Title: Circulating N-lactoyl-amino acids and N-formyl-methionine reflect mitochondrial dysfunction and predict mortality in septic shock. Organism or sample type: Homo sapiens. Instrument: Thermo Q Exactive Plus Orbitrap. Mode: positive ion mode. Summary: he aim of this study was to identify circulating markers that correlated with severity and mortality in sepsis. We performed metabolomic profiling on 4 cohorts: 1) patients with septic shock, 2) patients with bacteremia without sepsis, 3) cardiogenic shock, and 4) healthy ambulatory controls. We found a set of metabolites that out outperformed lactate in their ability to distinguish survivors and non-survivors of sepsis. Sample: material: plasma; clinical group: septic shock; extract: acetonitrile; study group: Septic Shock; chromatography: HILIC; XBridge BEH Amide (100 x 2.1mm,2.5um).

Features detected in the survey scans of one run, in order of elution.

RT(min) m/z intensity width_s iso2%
1.62 189.064 9.2e5 5 -
1.62 776.578 8.7e5 5 -
1.62 313.237 8.0e5 5 -
1.62 689.557 7.6e5 5 -
1.62 673.527 7.3e5 5 -
1.62 430.243 6.7e5 5 -
1.62 78.173 6.2e5 5 -
1.62 413.290 5.6e5 5 -
1.62 279.159 5.6e5 5 -
1.62 454.389 5.3e5 3 -
1.62 468.368 5.2e5 8 -
1.62 608.249 5.1e5 5 -
1.62 647.234 5.0e5 5 -
1.62 757.620 5.0e5 5 -
1.62 77.949 4.7e5 5 -
1.62 429.299 4.7e5 5 -
1.62 513.299 4.7e5 5 -
1.62 783.632 4.5e5 5 -
1.62 807.635 4.5e5 3 -
1.62 615.243 4.4e5 6 -
1.62 415.320 4.3e5 6 -
1.62 122.096 4.2e5 6 -
1.62 295.226 3.9e5 6 -
1.62 631.239 3.8e5 6 -
1.62 279.232 3.7e5 6 -
1.62 668.248 3.6e5 5 -
1.62 139.050 3.6e5 12 -
1.62 448.342 3.3e5 3 -
1.62 165.091 3.2e5 3 -
1.62 150.091 3.0e5 7 -
1.62 470.384 2.2e5 6 -
1.62 74.060 2.0e5 29 -
1.64 785.650 8.9e5 6 -
1.64 627.534 6.9e5 5 -
1.64 117.091 3.8e5 6 -
1.64 412.284 3.5e5 6 -
1.64 445.294 3.3e5 5 -
1.64 592.469 3.0e5 5 -
1.64 415.196 2.6e5 7 -
1.64 466.352 2.3e5 7 -
1.66 135.101 8.1e5 7 -
1.66 394.295 7.9e5 6 -
1.66 365.232 6.1e5 5 -
1.66 575.374 4.7e5 5 -
1.66 152.128 4.6e5 5 -
1.66 332.261 3.4e5 7 -
1.66 384.310 2.7e5 5 -
1.66 179.128 2.0e5 10 -
1.66 564.438 1.8e5 7 -
1.66 506.361 1.5e5 6 -
1.68 550.385 5.8e5 6 -
1.68 548.370 4.5e5 3 -
1.68 358.295 3.9e5 5 -
1.68 328.230 2.4e5 5 -
1.68 392.279 2.4e5 8 -
1.68 549.211 2.0e5 13 -
1.68 156.102 1.8e5 5 -
1.68 216.069 1.5e5 9 -
1.70 356.279 1.0e6 3 -
1.70 118.065 9.9e5 3 -
1.70 508.376 9.7e5 6 -
1.70 510.354 8.0e5 3 -
1.70 242.130 6.4e5 5 -
1.70 389.268 5.9e5 14 -
1.70 780.455 4.9e5 5 -
1.70 508.339 4.2e5 5 -
1.70 526.291 4.0e5 5 -
1.70 442.353 3.8e5 5 -
1.70 458.325 3.2e5 3 -
1.70 304.230 2.4e5 3 -
1.70 743.291 2.3e5 5 -
1.70 542.323 2.2e5 3 -
1.70 438.297 2.1e5 7 -
1.70 72.081 1.6e5 77 -
1.70 858.429 1.1e5 8 -
1.72 502.292 1.1e6 6 -
1.72 274.118 1.0e6 6 -
1.72 490.175 9.3e5 5 -
1.72 819.376 7.5e5 5 -
1.72 677.204 7.2e5 6 -
1.72 482.360 7.0e5 6 -
1.72 144.078 6.6e5 6 -
1.72 133.797 5.8e5 6 -
1.72 782.365 5.1e5 3 -
1.72 366.264 4.5e5 5 -
1.72 536.234 4.1e5 5 -
1.72 91.054 3.7e5 13 -
1.72 129.540 2.9e5 6 -
1.72 519.327 2.7e5 7 -
1.72 426.306 2.7e5 5 -
1.72 348.101 2.6e5 6 -
1.72 104.049 2.6e5 7 -
1.72 142.032 2.2e5 6 -
1.72 859.427 2.0e5 6 -
1.72 87.026 1.9e5 20 -
1.72 105.033 1.2e5 37 -
1.74 478.293 1.1e6 6 -
1.74 563.228 7.0e5 38 -
1.74 340.248 6.8e5 6 -
1.74 454.292 6.1e5 6 -
